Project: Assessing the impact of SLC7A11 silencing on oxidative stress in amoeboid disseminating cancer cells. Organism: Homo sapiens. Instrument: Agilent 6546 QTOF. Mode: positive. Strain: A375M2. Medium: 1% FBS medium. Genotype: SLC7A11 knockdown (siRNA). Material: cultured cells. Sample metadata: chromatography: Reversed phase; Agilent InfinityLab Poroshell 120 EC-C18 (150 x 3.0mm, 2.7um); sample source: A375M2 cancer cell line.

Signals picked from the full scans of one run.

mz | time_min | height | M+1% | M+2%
302.879 | 3.44 | 6.2e3 | - | -
892.288 | 3.44 | 6.1e3 | 50 | -
671.927 | 3.44 | 5.3e3 | - | -
394.928 | 3.44 | 5.2e3 | - | -
611.902 | 3.45 | 7.7e3 | - | -
693.903 | 3.45 | 5.9e3 | - | -
416.910 | 3.45 | 5.8e3 | - | -
1124.903 | 3.45 | 5.5e3 | 28 | -
771.890 | 3.45 | 5.3e3 | - | -
567.935 | 3.47 | 2.2e4 | 14 | 11
595.928 | 3.47 | 2.0e4 | 17 | -
683.033 | 3.47 | 1.8e4 | - | -
115.050 | 3.47 | 1.8e4 | - | -
661.052 | 3.47 | 1.6e4 | - | -
705.014 | 3.47 | 1.4e4 | - | -
589.919 | 3.47 | 1.3e4 | 20 | -
639.069 | 3.47 | 9.2e3 | - | -
720.987 | 3.47 | 6.4e3 | - | -
726.996 | 3.47 | 6.2e3 | - | -
170.032 | 3.49 | 1.3e4 | - | -
176.040 | 3.49 | 9.3e3 | - | -
611.921 | 3.50 | 6.1e3 | - | -
568.182 | 3.52 | 2.0e4 | 37 | -
589.940 | 3.52 | 1.7e4 | 15 | -
357.248 | 3.52 | 1.1e4 | 19 | -
493.980 | 3.52 | 9.7e3 | - | -
730.234 | 3.52 | 8.6e3 | 49 | -
152.056 | 3.54 | 2.2e4 | - | -
523.996 | 3.54 | 2.0e4 | 15 | -
524.055 | 3.54 | 1.9e4 | - | -
110.071 | 3.54 | 1.5e4 | - | -
324.057 | 3.54 | 1.4e4 | - | -
200.931 | 3.54 | 1.3e4 | - | -
141.065 | 3.54 | 1.3e4 | - | -
368.021 | 3.54 | 1.3e4 | - | -
365.103 | 3.54 | 1.2e4 | - | -
100.111 | 3.54 | 9.9e3 | - | -
466.012 | 3.54 | 9.9e3 | - | -
170.117 | 3.54 | 9.0e3 | - | -
314.963 | 3.54 | 6.6e3 | - | -
